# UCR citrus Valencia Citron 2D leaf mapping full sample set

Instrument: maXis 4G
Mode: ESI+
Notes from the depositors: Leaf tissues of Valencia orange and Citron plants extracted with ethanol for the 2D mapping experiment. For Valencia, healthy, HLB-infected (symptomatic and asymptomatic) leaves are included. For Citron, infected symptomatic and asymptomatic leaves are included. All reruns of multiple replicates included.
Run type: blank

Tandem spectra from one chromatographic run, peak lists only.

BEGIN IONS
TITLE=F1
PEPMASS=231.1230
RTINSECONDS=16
84.955 8
117.040 5
135.055 6
147.970 5
149.906 4
149.946 5
157.975 2
158.067 17
161.965 5
174.075 6
175.051 6
184.962 7
185.079 5
186.063 11
191.952 5
195.011 8
197.004 9
203.086 16
204.089 3
212.995 7
221.027 7
231.123 100
END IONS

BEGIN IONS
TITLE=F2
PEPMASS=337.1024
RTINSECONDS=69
99.985 7
177.881 9
178.978 7
197.892 6
198.952 4
219.865 7
244.866 7
268.847 9
268.921 7
270.828 11
277.895 10
277.994 4
280.912 12
294.945 7
295.898 6
309.882 7
312.917 14
318.912 13
320.901 7
335.172 7
337.104 100
END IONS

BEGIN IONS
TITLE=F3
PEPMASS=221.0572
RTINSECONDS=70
90.972 7
108.064 8
128.953 8
139.961 7
144.069 10
148.935 8
157.972 6
160.007 4
160.953 8
170.066 8
173.011 8
176.923 9
185.083 25
186.083 57
187.132 10
198.958 5
199.947 10
208.998 8
219.120 8
221.055 100
END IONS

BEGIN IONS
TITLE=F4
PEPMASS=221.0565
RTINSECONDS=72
107.058 4
108.065 2
133.061 4
145.938 6
159.005 4
162.961 4
178.108 4
184.966 2
185.079 10
186.086 44
186.136 3
187.087 9
187.112 3
193.967 5
198.935 3
200.851 4
201.951 4
215.122 4
216.971 2
217.095 4
218.021 4
221.056 100
END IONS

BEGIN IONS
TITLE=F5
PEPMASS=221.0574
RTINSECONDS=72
107.056 8
108.062 3
159.080 5
163.038 3
169.098 4
173.072 4
174.984 3
175.941 4
176.969 2
178.095 3
181.985 4
184.983 2
185.083 10
185.969 5
186.088 22
187.091 6
188.090 3
188.943 3
193.021 3
196.955 2
208.895 3
221.056 100
END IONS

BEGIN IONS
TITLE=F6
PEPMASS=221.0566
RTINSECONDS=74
105.027 3
115.009 4
116.925 3
128.963 3
155.967 4
160.077 3
169.060 4
173.958 3
173.984 3
174.982 3
175.963 2
181.956 3
184.071 3
185.079 23
186.087 45
187.069 3
197.023 3
203.970 4
204.967 5
207.033 3
208.971 4
221.057 100
END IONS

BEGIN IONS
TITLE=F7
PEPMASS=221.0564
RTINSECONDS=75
90.976 3
108.069 7
153.016 3
159.070 4
169.060 3
171.070 3
185.080 18
186.087 37
187.096 4
194.958 3
196.920 7
221.056 100
END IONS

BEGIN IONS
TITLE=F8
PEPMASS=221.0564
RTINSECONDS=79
90.975 3
107.066 4
108.067 3
168.032 3
169.069 4
175.112 6
185.079 11
185.103 3
186.088 32
187.095 9
189.975 2
221.057 100
END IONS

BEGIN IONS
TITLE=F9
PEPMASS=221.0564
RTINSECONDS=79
142.056 11
168.054 7
185.081 17
186.055 4
186.086 40
187.087 8
188.096 7
202.049 5
221.057 100
END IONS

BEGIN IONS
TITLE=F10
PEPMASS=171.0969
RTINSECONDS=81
125.963 7
130.007 17
132.003 12
143.995 14
148.020 9
149.937 5
150.008 13
162.016 7
171.097 100
END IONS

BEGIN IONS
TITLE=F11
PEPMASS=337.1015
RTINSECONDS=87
80.945 11
143.035 10
171.056 8
255.225 8
262.872 8
269.133 8
271.159 8
275.055 14
299.922 12
301.019 10
311.053 6
317.877 9
319.125 8
320.968 8
328.187 11
329.916 12
337.102 100
END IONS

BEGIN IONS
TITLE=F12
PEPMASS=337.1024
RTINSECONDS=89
169.031 9
173.082 11
191.012 12
197.966 13
205.900 9
211.943 9
212.995 10
247.965 12
260.969 11
273.890 9
280.889 14
283.919 5
289.849 9
293.972 7
297.122 17
306.841 9
312.925 8
333.187 9
334.836 8
337.103 100
END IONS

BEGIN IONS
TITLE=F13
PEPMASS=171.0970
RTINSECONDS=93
88.951 12
130.961 6
142.964 5
171.098 100
END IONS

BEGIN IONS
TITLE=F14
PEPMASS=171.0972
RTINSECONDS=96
116.985 8
130.004 15
132.001 6
148.017 5
165.004 8
171.097 100
END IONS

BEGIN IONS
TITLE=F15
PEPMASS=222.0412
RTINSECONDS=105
107.058 29
115.003 11
116.998 11
123.082 14
129.994 13
131.971 10
141.960 12
156.007 13
158.069 10
158.931 10
159.966 9
176.931 11
177.011 9
185.976 9
186.073 21
187.069 32
188.079 10
189.001 13
198.957 11
213.956 10
219.932 12
222.038 100
END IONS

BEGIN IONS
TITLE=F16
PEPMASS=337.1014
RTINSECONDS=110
143.091 12
177.021 15
177.061 13
201.986 9
212.984 6
219.971 12
236.896 14
245.011 8
258.860 8
264.946 13
276.907 7
276.965 8
277.910 11
300.193 8
312.866 8
318.942 5
327.047 7
337.103 100
END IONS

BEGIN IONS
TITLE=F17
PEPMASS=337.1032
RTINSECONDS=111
109.101 6
145.049 7
163.027 14
167.945 8
190.959 11
197.957 7
217.006 8
226.964 4
245.919 8
250.870 11
251.158 9
257.961 7
266.849 11
269.016 8
270.943 13
279.004 9
296.362 13
302.857 9
302.905 4
335.178 7
337.103 100
END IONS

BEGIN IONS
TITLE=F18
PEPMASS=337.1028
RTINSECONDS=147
164.979 15
166.984 17
174.895 14
178.980 14
194.934 9
197.016 16
214.972 12
221.925 11
243.057 11
243.997 15
256.873 13
257.940 17
267.234 14
291.973 16
297.091 14
298.944 13
300.839 9
304.860 10
307.802 16
312.087 9
330.947 13
337.106 100
END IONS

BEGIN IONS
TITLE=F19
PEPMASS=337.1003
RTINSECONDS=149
99.986 50
105.030 66
126.966 47
194.991 100
210.949 63
235.937 58
244.996 42
263.206 74
265.968 71
267.035 58
275.982 50
291.009 34
305.881 71
330.913 53
332.938 66
END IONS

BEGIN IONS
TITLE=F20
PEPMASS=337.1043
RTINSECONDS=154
95.086 10
97.989 13
101.057 11
141.042 8
144.992 14
146.881 9
184.927 9
194.984 10
245.982 15
268.306 8
271.052 9
284.949 11
287.200 10
292.043 8
294.892 14
298.218 16
308.966 7
312.028 7
315.883 13
315.904 11
317.176 9
337.102 100
END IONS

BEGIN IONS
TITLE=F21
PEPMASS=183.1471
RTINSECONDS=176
97.966 5
111.985 8
113.958 16
140.948 12
141.937 9
141.957 10
156.135 100
159.965 6
169.048 8
183.150 34
END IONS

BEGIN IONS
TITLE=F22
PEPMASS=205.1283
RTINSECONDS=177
100.987 8
103.043 8
113.964 8
144.012 15
145.071 10
160.991 7
163.105 8
179.122 14
184.950 8
205.127 100
END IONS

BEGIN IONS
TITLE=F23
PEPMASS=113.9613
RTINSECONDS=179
90.942 23
100.942 21
108.954 15
113.960 100
END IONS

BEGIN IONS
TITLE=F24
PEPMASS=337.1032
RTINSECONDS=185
128.951 10
134.991 10
164.949 5
173.048 14
180.029 8
209.888 10
237.924 7
265.870 6
283.966 9
293.937 9
295.130 12
306.917 14
327.030 14
334.344 12
335.214 6
337.102 100
END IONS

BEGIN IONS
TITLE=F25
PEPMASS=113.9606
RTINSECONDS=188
90.943 4
113.961 100
END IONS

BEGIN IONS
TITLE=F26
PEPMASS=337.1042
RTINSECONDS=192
90.977 6
110.974 6
116.000 5
151.094 8
181.012 9
213.923 6
251.076 5
265.972 8
267.004 7
270.699 8
275.960 8
278.075 5
278.929 9
280.041 6
291.115 7
292.891 6
303.936 5
307.948 9
318.219 12
326.881 6
332.865 8
337.104 100
END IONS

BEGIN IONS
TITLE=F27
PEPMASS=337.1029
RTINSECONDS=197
120.994 7
222.857 6
236.883 7
242.952 10
248.979 10
263.122 6
270.855 7
273.942 7
278.959 11
279.028 8
279.922 7
285.927 10
288.949 10
304.968 8
305.247 10
308.678 10
322.888 11
323.939 6
324.398 10
325.160 8
329.988 11
337.103 100
END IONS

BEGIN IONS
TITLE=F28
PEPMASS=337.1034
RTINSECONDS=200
115.942 13
150.061 10
180.926 14
191.108 11
198.953 13
206.018 15
216.943 13
217.896 15
229.048 8
230.868 7
254.065 13
255.944 8
280.028 9
283.100 13
295.917 15
304.335 8
307.109 10
307.215 8
314.922 14
332.256 18
333.182 9
337.106 100
END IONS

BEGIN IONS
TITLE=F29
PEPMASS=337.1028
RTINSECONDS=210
125.096 8
132.986 5
201.946 7
230.983 7
255.919 7
278.921 7
279.002 6
283.258 6
289.017 7
291.972 9
299.158 8
302.003 10
304.883 11
308.043 7
311.064 8
312.120 6
314.202 7
318.077 8
330.826 7
331.943 8
334.926 8
337.104 100
END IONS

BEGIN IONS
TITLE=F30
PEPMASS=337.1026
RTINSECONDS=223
160.988 9
177.982 12
216.927 10
216.948 9
224.945 9
227.936 12
246.047 10
255.078 8
259.009 10
279.049 11
286.082 22
289.815 9
295.062 16
299.254 12
304.886 9
313.213 12
315.956 15
317.948 15
318.049 12
332.883 9
332.936 13
337.102 100
END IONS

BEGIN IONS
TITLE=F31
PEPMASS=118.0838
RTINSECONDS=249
95.009 11
118.084 100
END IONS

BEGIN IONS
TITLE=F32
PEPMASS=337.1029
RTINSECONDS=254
146.994 8
159.009 6
172.975 7
201.032 6
205.082 5
213.971 8
215.981 8
230.978 5
242.003 5
252.909 7
255.968 15
256.043 8
265.106 8
294.908 9
297.056 7
304.924 8
313.204 6
322.052 8
326.363 11
331.931 7
334.832 6
337.101 100
END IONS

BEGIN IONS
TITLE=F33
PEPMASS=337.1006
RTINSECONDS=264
95.087 7
168.033 7
197.048 7
217.964 14
234.805 6
236.973 5
240.948 6
242.993 11
254.002 11
263.022 7
269.082 5
272.915 5
272.981 13
290.878 8
297.928 8
300.864 7
304.979 11
330.826 7
337.104 100
END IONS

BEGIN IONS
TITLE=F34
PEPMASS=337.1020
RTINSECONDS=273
176.898 10
188.974 7
217.009 7
224.896 11
252.820 6
257.085 10
262.101 8
268.903 9
272.874 6
274.009 6
300.952 5
316.889 8
323.964 7
331.213 3
333.218 7
337.104 100
END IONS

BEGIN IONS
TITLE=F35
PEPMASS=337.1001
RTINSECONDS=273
74.972 8
179.017 9
181.988 5
202.108 9
212.946 10
215.014 8
224.276 11
251.917 11
266.029 7
275.914 4
278.896 8
286.911 7
287.968 6
306.807 6
309.014 7
314.930 5
337.105 100
END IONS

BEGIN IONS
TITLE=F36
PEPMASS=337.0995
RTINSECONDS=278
101.017 14
163.005 14
171.024 11
191.911 12
198.026 9
203.111 7
219.025 6
221.111 6
222.016 10
238.891 6
248.956 9
250.936 7
271.052 7
279.150 7
281.911 22
285.122 12
313.944 9
322.904 8
323.975 8
327.015 7
334.844 7
337.103 100
END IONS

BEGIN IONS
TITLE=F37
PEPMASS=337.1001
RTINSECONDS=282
101.056 11
149.056 9
153.081 9
169.025 12
198.933 10
201.872 8
204.870 17
245.100 13
249.044 10
251.092 8
259.964 12
266.837 9
275.158 10
279.028 9
280.897 12
290.135 10
298.169 10
305.987 11
313.898 13
321.081 9
332.897 10
337.099 100
END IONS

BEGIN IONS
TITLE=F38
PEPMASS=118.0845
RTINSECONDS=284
94.941 8
104.935 9
118.085 100
END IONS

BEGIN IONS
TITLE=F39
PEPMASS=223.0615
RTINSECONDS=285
80.918 25
81.067 18
84.951 25
134.941 13
155.059 27
160.075 24
162.010 26
166.958 26
180.951 22
185.001 32
189.934 17
190.997 13
198.032 28
198.973 18
200.025 16
205.154 18
207.034 41
209.006 30
209.987 21
217.100 16
221.075 14
223.060 100
END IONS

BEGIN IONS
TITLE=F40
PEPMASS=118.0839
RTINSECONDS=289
98.978 9
118.084 100
END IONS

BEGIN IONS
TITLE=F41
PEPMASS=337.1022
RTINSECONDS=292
102.086 11
147.037 9
154.954 9
156.981 9
158.922 10
207.069 8
233.100 11
236.940 9
242.976 11
249.065 11
260.041 8
269.961 8
273.945 8
281.147 17
288.044 13
311.164 7
313.104 8
326.917 9
329.192 14
329.238 7
335.190 7
337.104 100
END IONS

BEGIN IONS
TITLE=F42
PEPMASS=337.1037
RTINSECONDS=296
89.011 11
139.007 10
157.014 8
175.007 11
175.101 12
219.037 10
257.007 12
258.865 8
266.128 6
272.907 13
274.994 8
282.909 8
284.802 7
292.911 8
299.083 9
301.881 8
306.935 8
309.063 7
317.050 11
328.914 10
335.174 9
337.102 100
END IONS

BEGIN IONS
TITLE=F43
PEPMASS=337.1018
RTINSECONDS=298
90.976 68
135.001 100
175.008 96
195.033 80
195.080 76
202.090 88
213.010 68
216.120 100
228.050 84
237.075 72
245.901 100
246.232 64
248.996 84
253.150 64
273.951 88
283.043 68
294.109 76
304.934 96
305.243 72
312.913 68
319.024 88
323.222 100
END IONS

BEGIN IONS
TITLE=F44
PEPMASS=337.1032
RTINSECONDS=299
123.039 7
124.031 10
125.029 7
185.090 9
197.114 8
203.040 9
241.876 8
248.804 7
256.062 9
256.889 8
261.053 7
278.017 7
287.119 7
288.911 7
290.016 7
301.100 9
303.897 7
306.948 15
318.965 12
320.903 7
331.845 9
337.101 100
END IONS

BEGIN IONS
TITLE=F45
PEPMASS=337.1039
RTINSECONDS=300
81.069 15
149.056 11
157.917 16
194.985 12
203.060 13
215.077 10
220.941 14
231.029 12
237.017 12
240.985 13
242.027 19
261.059 12
262.981 11
268.966 10
273.003 21
288.134 13
291.141 13
294.954 10
299.125 15
329.014 17
332.898 14
337.104 100
END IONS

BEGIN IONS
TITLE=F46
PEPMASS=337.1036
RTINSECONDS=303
102.948 12
170.942 9
183.059 12
192.039 6
209.075 11
214.914 5
228.980 10
230.069 7
253.984 9
270.986 6
293.956 11
295.961 6
307.017 8
307.989 12
312.061 7
324.917 6
332.933 10
335.164 8
337.104 100
END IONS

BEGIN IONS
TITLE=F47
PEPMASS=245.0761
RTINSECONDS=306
149.030 15
159.006 16
159.971 13
161.993 10
178.121 10
181.979 15
183.046 12
187.005 10
196.929 10
201.038 12
202.031 24
203.038 12
207.029 14
214.976 13
215.019 11
221.995 9
225.068 9
227.132 12
238.025 17
238.882 14
242.069 15
245.074 100
END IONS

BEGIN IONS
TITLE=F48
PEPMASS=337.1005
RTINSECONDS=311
115.958 10
173.990 10
194.030 7
202.104 8
212.935 8
216.123 7
232.920 10
250.800 9
253.081 8
267.004 8
271.013 7
272.983 12
284.953 14
294.922 7
297.016 10
310.975 6
313.086 6
314.094 6
315.880 5
322.858 10
337.103 100
END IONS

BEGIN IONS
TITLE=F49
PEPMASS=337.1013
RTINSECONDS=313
99.980 10
179.964 10
188.921 15
189.005 10
207.146 8
221.997 13
222.016 9
225.943 12
234.004 11
240.041 8
257.036 10
277.954 10
282.962 9
289.003 8
308.844 8
310.966 10
311.011 8
316.017 8
317.031 13
327.244 10
335.184 8
337.102 100
END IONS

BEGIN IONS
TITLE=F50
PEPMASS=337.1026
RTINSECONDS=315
134.972 6
138.997 9
139.107 10
175.029 9
193.086 7
201.914 12
214.919 6
228.922 7
233.999 7
243.038 7
249.931 6
250.965 8
256.028 6
272.112 7
275.063 7
279.930 7
284.277 8
315.009 6
319.021 7
331.229 7
331.931 6
337.102 100
END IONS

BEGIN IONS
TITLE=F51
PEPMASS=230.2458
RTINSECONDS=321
111.041 9
130.999 6
162.000 7
169.020 8
176.979 10
181.042 7
182.048 9
186.930 5
190.969 7
194.009 7
194.956 7
195.133 6
195.176 4
196.032 7
208.902 6
213.088 5
222.062 7
230.245 100
END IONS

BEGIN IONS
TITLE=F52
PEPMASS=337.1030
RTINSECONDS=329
101.060 9
146.907 9
151.077 10
171.903 8
186.968 14
217.143 11
241.103 8
242.919 12
246.979 9
250.938 8
253.086 10
258.868 8
267.004 9
279.890 12
281.085 9
282.994 11
300.875 9
310.130 9
311.957 16
314.933 15
334.174 9
337.105 100
END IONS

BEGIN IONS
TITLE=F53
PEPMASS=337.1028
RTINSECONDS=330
99.890 16
131.000 8
144.131 14
145.029 11
221.192 8
250.940 8
250.981 18
251.949 7
255.113 8
263.934 11
274.904 7
281.029 7
285.968 10
293.936 9
296.003 8
296.955 10
298.056 7
303.945 14
304.914 8
309.180 9
318.861 9
337.100 100
END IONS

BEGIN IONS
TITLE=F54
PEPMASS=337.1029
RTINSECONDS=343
173.987 9
175.019 8
239.247 5
249.999 11
252.857 8
261.015 14
274.980 16
278.020 10
283.030 12
291.876 6
297.063 11
299.194 13
299.891 9
299.945 13
308.900 9
312.906 10
315.169 5
319.958 6
326.971 16
328.897 5
335.142 11
337.102 100
END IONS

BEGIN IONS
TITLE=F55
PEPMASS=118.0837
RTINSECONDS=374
97.026 5
118.084 100
END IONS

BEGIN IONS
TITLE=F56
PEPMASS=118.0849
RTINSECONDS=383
86.003 15
115.522 10
118.083 100
END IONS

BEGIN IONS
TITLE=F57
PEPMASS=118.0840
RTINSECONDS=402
117.934 5
117.971 12
118.085 100
END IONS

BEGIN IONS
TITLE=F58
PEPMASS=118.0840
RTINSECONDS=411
96.509 14
118.083 100
END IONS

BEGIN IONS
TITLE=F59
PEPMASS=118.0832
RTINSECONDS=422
98.973 10
104.933 11
118.083 100
END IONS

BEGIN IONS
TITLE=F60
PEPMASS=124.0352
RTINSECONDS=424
123.090 11
124.011 17
124.035 42
124.086 100
END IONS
